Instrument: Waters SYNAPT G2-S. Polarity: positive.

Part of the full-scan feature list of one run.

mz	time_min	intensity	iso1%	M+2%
370.222	3.90	4.8e2	-	-
357.215	3.90	3.7e2	-	-
516.249	3.92	1.3e3	-	-
416.264	3.92	7.8e2	-	-
398.253	3.92	5.7e2	-	-
177.165	3.92	3.5e2	-	-
177.055	3.94	3.4e2	-	-
395.162	3.95	1.0e3	-	-
284.114	3.97	1.1e3	-	-
277.142	3.97	3.9e2	-	-
273.111	3.97	3.5e2	-	-
249.147	3.99	1.3e3	-	-
137.060	3.99	8.4e2	-	-
171.150	3.99	6.3e2	-	-
211.169	3.99	5.2e2	-	-
288.070	4.00	7.8e2	-	-
371.168	4.00	6.6e2	-	-
233.154	4.00	5.4e2	-	-
279.064	4.02	1.7e3	18	-
164.107	4.02	1.6e3	-	-
272.059	4.02	8.3e2	-	-
102.013	4.02	6.2e2	-	-
257.079	4.02	4.6e2	-	-
175.149	4.02	4.4e2	-	-
166.086	4.04	7.0e2	-	-
428.137	4.04	7.0e2	-	-
135.117	4.07	5.9e3	-	-
392.228	4.07	5.3e3	-	-
413.155	4.07	3.9e3	-	-
325.176	4.07	3.7e3	-	-
264.121	4.07	2.6e3	-	-
265.143	4.07	2.5e3	-	-
177.128	4.07	2.4e3	-	-
463.087	4.07	2.2e3	-	-
459.153	4.07	1.6e3	-	-
295.189	4.07	1.2e3	-	-
149.133	4.07	1.1e3	-	-
307.165	4.07	1.0e3	-	-
224.128	4.07	1.0e3	-	-
295.152	4.07	9.4e2	-	-
